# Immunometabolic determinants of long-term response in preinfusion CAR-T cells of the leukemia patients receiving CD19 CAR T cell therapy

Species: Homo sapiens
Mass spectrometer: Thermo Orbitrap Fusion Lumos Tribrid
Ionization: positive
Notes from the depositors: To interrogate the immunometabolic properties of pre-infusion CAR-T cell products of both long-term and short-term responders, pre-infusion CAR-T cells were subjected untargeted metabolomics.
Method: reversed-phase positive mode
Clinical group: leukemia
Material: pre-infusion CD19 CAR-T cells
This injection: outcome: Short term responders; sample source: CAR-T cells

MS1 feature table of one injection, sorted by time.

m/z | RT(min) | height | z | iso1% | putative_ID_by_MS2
623.5693 | 4.33 | 3.7e6 | - | - |
623.1935 | 4.33 | 3.2e6 | 2 | 71 |
208.1895 | 4.36 | 2.6e6 | 1 | 11 |
826.2616 | 4.37 | 3.3e6 | 1 | 4 |
708.3684 | 4.38 | 4.2e6 | 1 | 3 |
708.5116 | 4.38 | 4.0e6 | - | - |
708.2254 | 4.38 | 3.2e6 | 1 | 6 |
708.6548 | 4.38 | 3.0e6 | - | - |
619.9482 | 4.38 | 2.6e6 | - | - |
620.0735 | 4.38 | 2.3e6 | - | - |
826.0945 | 4.38 | 2.2e6 | 3 | 134 |
826.5958 | 4.38 | 2.1e6 | - | - |
708.7979 | 4.38 | 2.1e6 | - | - |
619.8228 | 4.38 | 1.8e6 | 2 | 68 |
123.0552 | 4.41 | 1.6e6 | - | - | C6H7N2O+
709.9355 | 4.44 | 2.9e7 | 1 | 3 |
710.0784 | 4.44 | 2.9e7 | 1 | 1 |
709.7925 | 4.44 | 2.4e7 | 1 | 5 |
710.2213 | 4.44 | 2.0e7 | - | - |
828.0899 | 4.44 | 2.0e7 | 3 | 77 |
827.9229 | 4.44 | 1.4e7 | 3 | 130 |
621.4445 | 4.44 | 1.3e7 | - | - |
710.3643 | 4.44 | 1.3e7 | - | - |
621.3194 | 4.44 | 1.2e7 | - | - |
621.1941 | 4.44 | 9.7e6 | 2 | 63 |
621.5697 | 4.44 | 9.1e6 | - | - |
709.6496 | 4.44 | 8.8e6 | 1 | 39 |
993.7060 | 4.44 | 7.7e6 | 1 | 4 |
993.5055 | 4.44 | 7.7e6 | 1 | 11 |
710.5076 | 4.44 | 7.6e6 | - | - |
827.7559 | 4.44 | 6.1e6 | 1 | 84 |
993.3052 | 4.44 | 5.8e6 | 1 | 37 |
993.9065 | 4.44 | 5.5e6 | - | - |
1241.6294 | 4.44 | 5.1e6 | 1 | 24 |
621.0689 | 4.44 | 4.4e6 | 1 | 13 |
1241.3787 | 4.44 | 4.2e6 | 2 | 138 |
1242.1305 | 4.44 | 3.7e6 | 1 | 9 |
994.1069 | 4.44 | 3.4e6 | - | - |
621.8202 | 4.44 | 3.1e6 | - | - |
993.1049 | 4.44 | 2.2e6 | - | - |
1241.1279 | 4.44 | 1.9e6 | - | - |
715.7944 | 4.45 | 2.4e6 | - | - |
715.6511 | 4.45 | 1.6e6 | - | - |
715.9381 | 4.46 | 2.5e6 | 1 | 10 |
716.2241 | 4.46 | 1.5e6 | - | - |
706.0835 | 4.51 | 9.7e6 | - | - |
706.2267 | 4.51 | 8.7e6 | - | - |
618.0741 | 4.51 | 6.4e6 | - | - |
617.9489 | 4.51 | 6.4e6 | - | - |
706.3697 | 4.51 | 6.3e6 | - | - |
705.9404 | 4.51 | 6.2e6 | - | - |
823.5959 | 4.51 | 5.5e6 | 3 | 83 |
618.1995 | 4.51 | 4.7e6 | - | - |
617.8236 | 4.51 | 4.6e6 | 2 | 57 |
706.5128 | 4.51 | 4.5e6 | - | - |
343.1104 | 4.51 | 4.3e6 | - | - |
823.4289 | 4.51 | 3.8e6 | 3 | 113 |
358.0750 | 4.51 | 2.7e6 | - | - |
988.1128 | 4.51 | 2.6e6 | 1 | 13 |
988.3132 | 4.51 | 2.6e6 | - | - |
705.7970 | 4.51 | 2.6e6 | 1 | 37 |
706.6560 | 4.51 | 2.4e6 | - | - |
329.1216 | 4.51 | 2.3e6 | - | - |
617.6981 | 4.51 | 2.2e6 | - | - |
197.0492 | 4.51 | 2.1e6 | - | - |
349.1276 | 4.51 | 2.0e6 | - | - |
988.5135 | 4.51 | 2.0e6 | - | - |
987.9121 | 4.51 | 1.8e6 | 1 | 32 |
823.2617 | 4.51 | 1.7e6 | - | - |
618.4498 | 4.51 | 1.5e6 | - | - |
188.0707 | 4.52 | 2.4e6 | 1 | 11 |
208.1161 | 4.59 | 4.9e7 | 1 | 10 |
124.0523 | 4.68 | 2.1e6 | - | - |
123.0553 | 4.72 | 1.6e6 | - | - | C6H7N2O+
130.1590 | 4.79 | 6.3e6 | 1 | 9 |
114.0913 | 4.82 | 3.8e6 | 1 | 7 | C6H12NO+
249.1428 | 4.86 | 2.1e6 | 1 | 12 |
232.1163 | 4.93 | 3.6e6 | 1 | 12 |
138.0912 | 4.99 | 1.8e6 | 1 | 9 |
122.0964 | 4.99 | 1.8e6 | - | - |
122.0964 | 5.09 | 1.7e6 | - | - |
218.2115 | 5.22 | 3.4e6 | 1 | 14 | C12H28NO2+
779.6103 | 5.24 | 2.2e6 | - | - |
779.5193 | 5.24 | 1.9e6 | - | - |
714.5600 | 5.24 | 1.6e6 | - | - |
779.4283 | 5.24 | 1.6e6 | - | - |
857.4701 | 5.24 | 1.6e6 | - | - |
714.6435 | 5.24 | 1.5e6 | - | - |
136.0617 | 5.44 | 3.4e6 | - | - |
121.0842 | 5.59 | 1.5e6 | 1 | 7 |
124.0523 | 5.62 | 1.6e6 | - | - |
122.0964 | 5.74 | 1.5e6 | - | - |
163.1328 | 6.00 | 2.7e6 | 1 | 8 |
185.1150 | 6.00 | 1.5e6 | 1 | 8 |
186.2217 | 6.03 | 2.3e7 | 1 | 13 | Tributylamine, C12H27N [M+H]+
202.2147 | 6.12 | 1.5e8 | 1 | 7 |
403.4224 | 6.12 | 6.3e6 | 1 | 29 |
142.1578 | 6.12 | 4.8e6 | 1 | 7 | C9H20N+
136.0615 | 6.25 | 3.1e6 | - | - | Adenine, C5H5N5 [M+H]+
136.0617 | 6.38 | 2.9e6 | - | - |
136.0617 | 6.46 | 3.3e6 | - | - | Adenine, C5H5N5 [M+H]+
246.2429 | 6.61 | 1.9e6 | 1 | 14 | C14H32NO2+
136.0617 | 6.62 | 3.0e6 | - | - | Adenine, C5H5N5 [M+H]+
269.1568 | 6.70 | 2.5e6 | - | - | C15H25O2S+
226.1803 | 6.86 | 2.6e6 | 1 | 15 |
396.3107 | 6.92 | 1.7e6 | 1 | 22 | C23H42NO4+
139.0753 | 6.97 | 2.3e6 | 1 | 9 |
118.0862 | 7.14 | 1.5e6 | - | - |
274.2741 | 7.19 | 6.9e6 | 1 | 17 | C16H36NO2+
230.2480 | 7.22 | 3.6e6 | 1 | 15 |
290.2691 | 7.24 | 1.6e6 | 1 | 17 | C16H36NO3+
443.2330 | 7.28 | 2.7e6 | 1 | 31 | C28H31N2O3+
122.0964 | 7.29 | 1.5e6 | - | - |
228.1960 | 7.42 | 1.7e6 | 1 | 14 | C13H26NO2+
239.1827 | 7.45 | 2.3e6 | 1 | 15 |
257.1931 | 7.47 | 5.7e6 | 1 | 16 |
295.1702 | 7.48 | 2.8e6 | 1 | 14 |
299.2039 | 7.50 | 1.5e6 | - | - | C17H31O2S+
122.0964 | 7.52 | 1.5e6 | - | - |
281.1932 | 7.53 | 2.4e6 | - | - | C17H29OS+
158.1539 | 7.57 | 3.8e6 | 1 | 10 | C9H20NO+
404.2069 | 7.67 | 3.3e6 | 1 | 23 | C22H30NO6+
387.1805 | 7.68 | 9.5e6 | 1 | 26 |
409.1624 | 7.68 | 1.9e6 | 1 | 24 |
118.0862 | 7.69 | 1.6e6 | - | - |
255.1776 | 7.72 | 1.5e7 | 1 | 13 | C15H27OS+
269.1932 | 7.72 | 3.2e6 | 1 | 15 | C16H29OS+
122.0964 | 7.72 | 1.5e6 | - | - |
449.3488 | 7.85 | 7.3e6 | 1 | 26 |
376.2596 | 7.86 | 7.9e7 | 1 | 23 | C21H34N3O3+
393.2862 | 7.86 | 2.1e7 | 1 | 23 |
415.2118 | 7.86 | 3.0e6 | 1 | 29 |
122.0964 | 7.88 | 1.5e6 | - | - |
338.3419 | 7.98 | 4.9e6 | 1 | 24 | FA 22:1 amide, C22H43NO [M+H]+
122.0964 | 8.05 | 1.5e6 | - | - | C8H12N+
409.1754 | 8.06 | 3.0e6 | 1 | 21 |
387.1933 | 8.07 | 1.1e7 | 1 | 21 |
437.1936 | 8.07 | 1.0e7 | 1 | 27 |
281.1384 | 8.07 | 2.1e6 | 1 | 16 | C15H21O5+
453.1677 | 8.07 | 1.8e6 | 1 | 26 |
124.0869 | 8.07 | 1.8e6 | - | - |
415.2118 | 8.08 | 7.9e7 | 1 | 26 |
432.2382 | 8.08 | 1.6e7 | 1 | 27 |
119.0855 | 8.08 | 6.3e6 | 1 | 11 |
460.2696 | 8.08 | 4.3e6 | 1 | 30 | C26H38NO6+
473.2648 | 8.08 | 2.2e6 | 1 | 32 |
488.3009 | 8.08 | 2.2e6 | 1 | 35 |
135.0803 | 8.08 | 1.5e6 | 1 | 9 | C9H11O+
437.1937 | 8.25 | 7.0e6 | 1 | 26 |
628.1841 | 8.25 | 2.3e6 | 1 | 29 | C25H35NNaO16+
611.1573 | 8.25 | 2.2e6 | 1 | 19 |
415.2118 | 8.29 | 2.0e7 | 1 | 26 |
432.2384 | 8.29 | 2.0e6 | 1 | 34 |
124.0869 | 8.32 | 2.2e6 | - | - |
437.1937 | 8.46 | 2.9e6 | 1 | 28 |
122.0964 | 8.54 | 1.7e6 | - | - | C8H12N+
118.0862 | 8.54 | 1.6e6 | - | - |
124.0869 | 8.57 | 3.1e6 | - | - |
524.3714 | 8.61 | 1.7e6 | 1 | 34 | LPC 18:0, C26H54NO7P [M+H]+
124.0869 | 8.63 | 5.9e6 | - | - |
122.0964 | 8.68 | 1.5e6 | - | - | C8H12N+
124.0869 | 8.72 | 3.1e6 | - | - |
116.0525 | 8.74 | 2.1e6 | - | - |
458.4207 | 8.77 | 1.7e6 | 1 | 31 | C27H56NO4+
241.1983 | 8.79 | 3.2e7 | 1 | 14 |
124.0869 | 8.79 | 6.0e6 | - | - |
124.0869 | 8.82 | 1.3e7 | 1 | 6 |
140.0817 | 8.82 | 2.3e6 | - | - |
136.0616 | 8.82 | 2.0e6 | - | - |
113.0708 | 8.82 | 1.7e6 | - | - |
124.0869 | 8.86 | 9.6e6 | - | - |
136.0616 | 8.86 | 1.9e6 | - | - |
136.0617 | 8.93 | 1.9e6 | - | - |
124.0869 | 8.93 | 4.7e6 | - | - |
136.0616 | 8.99 | 1.8e6 | - | - |
399.2507 | 9.01 | 1.4e7 | 1 | 20 | Tri(butoxyethyl)phosphate, C18H39O7P [M+H]+
111.0201 | 9.01 | 1.9e6 | - | - |
355.2844 | 9.04 | 1.6e6 | 1 | 21 |
124.0869 | 9.06 | 5.2e6 | - | - |
136.0617 | 9.08 | 1.8e6 | - | - |
269.2485 | 9.12 | 1.5e6 | 1 | 14 |
780.5521 | 9.15 | 2.9e6 | 1 | 48 | C42H80NO8P [M+Na]+
122.0964 | 9.15 | 1.8e6 | - | - | C8H12N+
136.0617 | 9.22 | 2.1e6 | - | - |
124.0869 | 9.24 | 8.1e6 | - | - | C6H10N3+
124.0869 | 9.28 | 1.2e7 | 1 | 6 | C6H10N3+
815.6997 | 9.28 | 3.8e6 | 1 | 50 | C47H95N2O6P [M+H]+
703.5753 | 9.28 | 3.7e6 | 1 | 51 |
355.2844 | 9.28 | 3.2e6 | 1 | 16 |
395.2769 | 9.28 | 2.7e6 | 1 | 14 |
810.5967 | 9.28 | 2.5e6 | - | - |
122.0964 | 9.28 | 2.1e6 | - | - | C8H12N+
813.6841 | 9.28 | 2.0e6 | 1 | 48 | C47H93N2O6P [M+H]+
758.5698 | 9.34 | 4.8e7 | 1 | 46 | C42H81NO8P+
760.5843 | 9.34 | 4.5e7 | 1 | 44 | C42H82NO8P [M+H]+
788.6156 | 9.34 | 1.4e7 | 1 | 46 | C44H87NO8P+
786.6003 | 9.34 | 1.2e7 | 1 | 50 | C44H85NO8P+
782.5688 | 9.34 | 1.1e7 | 1 | 47 | C42H82NNaO8P+
734.5698 | 9.34 | 1.1e7 | 1 | 46 |
784.5843 | 9.34 | 1.0e7 | 1 | 47 |
808.5845 | 9.34 | 9.0e6 | 1 | 52 |
806.5690 | 9.34 | 3.2e6 | 1 | 46 | C46H80NO8P [M+H]+
746.6067 | 9.34 | 2.7e6 | 1 | 49 |
122.0964 | 9.34 | 2.5e6 | - | - | C8H12N+
814.6319 | 9.34 | 2.4e6 | 1 | 48 | C46H88NO8P [M+H]+
339.2715 | 9.34 | 2.0e6 | 1 | 21 | C21H39OS+
732.5539 | 9.34 | 1.9e6 | 1 | 47 |
834.5996 | 9.34 | 1.9e6 | 1 | 45 | C48H85NO8P+
774.6007 | 9.34 | 1.7e6 | - | - |
756.5533 | 9.34 | 1.6e6 | 1 | 50 |
830.7487 | 9.34 | 1.6e6 | - | - |
832.5846 | 9.34 | 1.6e6 | 1 | 56 |
124.0869 | 9.42 | 1.2e7 | - | - | C6H10N3+
122.0964 | 9.46 | 2.2e6 | - | - | C8H12N+
228.2323 | 9.50 | 6.7e6 | 1 | 15 | C14H30NO+
111.0916 | 9.61 | 2.9e6 | 1 | 8 | C6H11N2+
112.0868 | 9.61 | 2.4e6 | 1 | 7 |
153.1135 | 9.61 | 2.0e6 | 1 | 8 |
424.3637 | 9.62 | 1.8e6 | 1 | 26 |
110.0712 | 9.62 | 1.7e6 | 1 | 6 |
228.2323 | 9.64 | 7.8e6 | 1 | 15 | C14H30NO+
136.0617 | 9.64 | 2.4e6 | - | - | C5H6N5+
126.1025 | 9.67 | 2.8e6 | - | - |
110.0712 | 9.67 | 2.5e6 | - | - |
111.0916 | 9.67 | 2.2e6 | - | - | C6H11N2+
112.0868 | 9.67 | 2.1e6 | - | - |
140.0817 | 9.67 | 1.9e6 | - | - | C6H10N3O+
223.0637 | 9.71 | 2.4e6 | - | - |
463.1309 | 9.71 | 2.0e6 | 1 | 39 |
297.0826 | 9.71 | 1.9e6 | 1 | 21 |
299.0619 | 9.71 | 1.6e6 | 1 | 17 |
371.1013 | 9.72 | 3.6e6 | 1 | 32 |
355.0701 | 9.72 | 2.0e6 | 1 | 27 |
113.0708 | 9.72 | 1.5e6 | - | - |
336.3262 | 9.73 | 2.0e6 | 1 | 25 | C22H41NO [M+H]+
136.0617 | 9.77 | 2.1e6 | - | - | C5H6N5+
122.0964 | 9.78 | 2.5e6 | - | - | C8H12N+
111.0916 | 9.79 | 1.9e6 | - | - | C6H11N2+
637.3058 | 9.81 | 3.8e7 | 1 | 36 |
654.3323 | 9.81 | 1.0e7 | 1 | 34 |
581.2433 | 9.81 | 1.9e6 | 1 | 33 |
710.3949 | 9.82 | 3.3e6 | 1 | 40 |
659.2877 | 9.82 | 2.1e6 | 1 | 35 |
1290.6288 | 9.82 | 2.0e6 | 1 | 82 |
695.3590 | 9.82 | 1.8e6 | 1 | 35 |
202.2165 | 9.83 | 1.3e7 | 1 | 11 | C12H28NO+
352.3211 | 9.83 | 5.5e6 | 1 | 23 | C22H38O2 [M+NH4]+
130.1589 | 9.83 | 3.5e6 | 1 | 8 |
118.1225 | 9.83 | 2.2e6 | - | - | C6H16NO+
115.1228 | 9.83 | 2.1e6 | - | - | C6H15N2+
126.1025 | 9.90 | 1.8e6 | 1 | 6 |
136.0617 | 9.91 | 2.2e6 | - | - | C5H6N5+
122.0713 | 9.91 | 1.9e6 | - | - |
112.0868 | 9.91 | 1.8e6 | 1 | 6 |
125.0902 | 9.91 | 1.5e6 | - | - |
122.0964 | 9.97 | 2.4e6 | - | - | C8H12N+
427.3031 | 9.98 | 6.1e6 | 1 | 23 |
387.3106 | 9.98 | 2.1e6 | 1 | 27 | C22H43O5+
124.0869 | 10.00 | 1.9e7 | - | - | C6H10N3+
140.0817 | 10.00 | 1.6e6 | - | - | C6H10N3O+
111.0915 | 10.03 | 1.9e6 | - | - | C6H11N2+
780.5520 | 10.04 | 2.3e6 | 1 | 46 | C42H80NNaO8P+
118.0862 | 10.04 | 1.6e6 | - | - |
758.5696 | 10.05 | 1.4e7 | 1 | 47 | C42H81NO8P+
760.5843 | 10.05 | 1.3e7 | 1 | 43 |
782.5685 | 10.05 | 4.4e6 | 1 | 48 | C42H82NNaO8P+
788.6157 | 10.05 | 4.1e6 | 1 | 50 | C44H87NO8P+
786.6003 | 10.05 | 3.9e6 | 1 | 44 | PC 36:2, C44H84NO8P [M+H]+
784.5841 | 10.05 | 3.3e6 | 1 | 46 |
734.5697 | 10.05 | 3.2e6 | 1 | 46 |
808.5845 | 10.05 | 3.2e6 | 1 | 51 |
126.1025 | 10.06 | 1.7e6 | - | - |
136.0617 | 10.09 | 2.1e6 | - | - | C5H6N5+
124.0869 | 10.10 | 1.4e7 | - | - | C6H10N3+
111.0916 | 10.11 | 1.6e6 | 1 | 8 | C6H11N2+
112.0868 | 10.12 | 2.2e6 | - | - |
217.1196 | 10.12 | 2.0e6 | - | - |
270.2791 | 10.16 | 4.9e6 | 1 | 19 |
140.0817 | 10.17 | 1.7e6 | - | - | C6H10N3O+
124.0869 | 10.18 | 2.5e7 | 1 | 6 | C6H10N3+
163.0977 | 10.18 | 2.1e6 | - | - | C8H11N4+
136.0616 | 10.20 | 1.9e6 | - | - | C5H6N5+
256.2635 | 10.20 | 1.8e6 | 1 | 22 |
136.0868 | 10.22 | 2.0e6 | - | - |
161.0821 | 10.22 | 1.6e6 | - | - |
313.2739 | 10.25 | 1.6e6 | 1 | 18 | C19H37O3+
554.1760 | 10.26 | 1.8e6 | 1 | 46 |
124.0869 | 10.28 | 2.2e7 | - | - | C6H10N3+
122.0712 | 10.28 | 2.3e6 | - | - | C6H8N3+
113.0708 | 10.28 | 1.6e6 | - | - | C5H9N2O+
354.3368 | 10.30 | 2.4e6 | 1 | 24 |
217.1196 | 10.32 | 3.1e6 | - | - |
124.0869 | 10.34 | 2.4e7 | 1 | 7 | C6H10N3+
163.0977 | 10.34 | 3.3e6 | 1 | 11 | C8H11N4+
151.0978 | 10.34 | 2.4e6 | 1 | 7 | C7H11N4+
136.0868 | 10.34 | 2.2e6 | 1 | 10 |
126.1025 | 10.34 | 2.0e6 | 1 | 7 |
111.0916 | 10.34 | 1.9e6 | 1 | 10 | C6H11N2+
149.0822 | 10.34 | 1.9e6 | - | - | C7H9N4+
138.1024 | 10.34 | 1.6e6 | - | - |
161.0821 | 10.34 | 1.5e6 | - | - | C8H9N4+
140.0817 | 10.35 | 1.6e6 | - | - | C6H10N3O+
268.2456 | 10.39 | 2.9e7 | 1 | 18 |
226.1803 | 10.39 | 2.4e6 | 1 | 11 | C13H24NO2+
228.1959 | 10.39 | 1.7e6 | 1 | 15 |
112.0868 | 10.46 | 2.6e6 | - | - |
111.0915 | 10.46 | 2.1e6 | - | - | C6H11N2+
776.2324 | 10.51 | 2.7e6 | 1 | 71 |
122.0712 | 10.54 | 2.7e6 | - | - | C6H8N3+
136.0868 | 10.54 | 2.1e6 | - | - |
140.0817 | 10.54 | 1.7e6 | 1 | 7 |
113.0708 | 10.54 | 1.6e6 | - | - | C5H9N2O+
112.0868 | 10.54 | 1.6e6 | - | - |
113.0708 | 10.63 | 1.6e6 | - | - | C5H9N2O+
455.3345 | 10.64 | 3.0e6 | 1 | 23 |
111.0916 | 10.64 | 1.9e6 | 1 | 6 | C6H11N2+
140.0817 | 10.67 | 1.7e6 | - | - | C6H10N3O+
122.0713 | 10.70 | 2.3e6 | - | - | C6H8N3+
126.1025 | 10.70 | 1.6e6 | 1 | 6 |
125.0902 | 10.70 | 1.5e6 | - | - |
113.0708 | 10.72 | 2.0e6 | - | - | C5H9N2O+
136.0617 | 10.74 | 1.9e6 | - | - | C5H6N5+
136.0868 | 10.77 | 1.9e6 | - | - |
111.0915 | 10.77 | 1.5e6 | - | - | C6H11N2+
122.0964 | 10.83 | 2.8e6 | - | - | C8H12N+
621.3106 | 10.84 | 3.2e6 | 1 | 35 | C33H51O7P2+
628.1948 | 10.85 | 4.1e6 | 1 | 57 |
217.1196 | 10.86 | 2.6e6 | 1 | 9 |
112.0868 | 10.86 | 2.4e6 | 1 | 5 |
111.0916 | 10.86 | 1.9e6 | - | - | C6H11N2+
113.0708 | 10.87 | 2.0e6 | - | - | C5H9N2O+
685.4357 | 10.95 | 2.0e6 | 1 | 48 |
122.0713 | 10.96 | 1.9e6 | - | - | C6H8N3+
110.0712 | 10.97 | 3.1e6 | - | - | C5H8N3+
663.4539 | 10.98 | 1.4e7 | 1 | 47 |
736.5430 | 10.98 | 3.5e6 | 1 | 52 |
680.4802 | 10.98 | 1.9e6 | 1 | 42 |
721.5072 | 10.98 | 1.5e6 | 1 | 46 |
122.0964 | 11.00 | 2.6e6 | - | - |
113.0708 | 11.01 | 2.2e6 | 1 | 4 | C5H9N2O+
125.0902 | 11.03 | 1.6e6 | - | - |
122.0964 | 11.09 | 2.4e6 | - | - | C8H12N+
136.0617 | 11.09 | 1.8e6 | - | - | C5H6N5+
369.3516 | 11.12 | 3.2e6 | 1 | 33 | C27H45+
122.0712 | 11.13 | 1.8e6 | - | - |
122.0964 | 11.17 | 2.3e6 | - | - | C8H12N+
113.0708 | 11.17 | 2.2e6 | - | - | C5H9N2O+
125.0902 | 11.17 | 1.8e6 | - | - |
110.0712 | 11.20 | 4.2e6 | - | - | C5H8N3+
163.0977 | 11.20 | 3.3e6 | 1 | 9 | C8H11N4+
122.0964 | 11.20 | 2.5e6 | - | - |
122.0713 | 11.20 | 2.4e6 | - | - |
151.0978 | 11.20 | 2.4e6 | - | - | C7H11N4+
111.0916 | 11.20 | 2.3e6 | - | - | C6H11N2+
136.0868 | 11.20 | 2.3e6 | - | - |
149.0822 | 11.20 | 2.0e6 | - | - | C7H9N4+
112.0868 | 11.20 | 1.9e6 | - | - |
126.1025 | 11.20 | 1.5e6 | 1 | 6 |
202.1086 | 11.22 | 2.0e6 | - | - |
111.0915 | 11.24 | 1.7e6 | - | - | C6H11N2+
122.0964 | 11.29 | 2.5e6 | - | - | C8H12N+
113.0708 | 11.30 | 2.0e6 | - | - | C5H9N2O+
111.0915 | 11.31 | 1.6e6 | - | - | C6H11N2+
122.0713 | 11.37 | 2.4e6 | - | - | C6H8N3+
136.0868 | 11.37 | 2.0e6 | - | - |
125.0902 | 11.37 | 1.7e6 | - | - |
123.0792 | 11.37 | 1.6e6 | - | - |
111.0915 | 11.44 | 2.3e6 | 1 | 6 | C6H11N2+
112.0868 | 11.44 | 1.5e6 | - | - | C5H10N3+
124.0868 | 11.47 | 3.0e7 | 1 | 7 | C6H10N3+
113.0708 | 11.47 | 2.6e6 | 1 | 6 | C5H9N2O+
123.0792 | 11.47 | 1.7e6 | - | - |
140.0817 | 11.47 | 1.6e6 | - | - | C6H10N3O+
124.0869 | 11.54 | 2.5e7 | 1 | 7 | C6H10N3+
268.2456 | 11.54 | 5.4e6 | - | - |
113.0708 | 11.54 | 2.4e6 | - | - | C5H9N2O+
112.0868 | 11.57 | 1.5e6 | - | - | C5H10N3+
136.0868 | 11.60 | 2.0e6 | 1 | 9 |
161.0821 | 11.60 | 1.7e6 | - | - | C8H9N4+
113.0708 | 11.61 | 1.5e6 | - | - | C5H9N2O+
702.2140 | 11.64 | 3.0e6 | 1 | 64 |
110.0712 | 11.71 | 3.7e6 | - | - | C5H8N3+
124.0869 | 11.72 | 1.8e7 | 1 | 7 | C6H10N3+
268.2456 | 11.72 | 3.8e6 | - | - |
113.0708 | 11.72 | 1.6e6 | - | - | C5H9N2O+
113.0708 | 11.78 | 1.5e6 | - | - | C5H9N2O+
136.0617 | 11.81 | 1.9e6 | - | - | C5H6N5+
537.5359 | 11.85 | 1.9e6 | 1 | 36 |
876.8004 | 11.89 | 6.9e6 | 1 | 54 | TG 52:2, C55H102O6 [M+NH4]+
874.7856 | 11.89 | 6.2e6 | 1 | 56 |
577.5193 | 11.89 | 2.5e6 | 1 | 37 | C37H69O4+
848.7702 | 11.89 | 2.4e6 | 1 | 54 | TG 50:2, C53H98O6 [M+NH4]+
902.8161 | 11.89 | 2.0e6 | 1 | 71 | TG 54:3, C57H104O6 [M+NH4]+
850.7846 | 11.90 | 2.2e6 | 1 | 52 |
872.7704 | 11.90 | 1.7e6 | 1 | 60 |
603.5351 | 11.90 | 1.6e6 | 1 | 49 |
900.8008 | 11.90 | 1.5e6 | 1 | 64 |
122.0964 | 11.92 | 2.4e6 | - | - | C8H12N+
136.0617 | 11.93 | 1.8e6 | - | - |
815.7000 | 11.94 | 4.8e6 | 1 | 54 | C47H95N2O6P [M+H]+
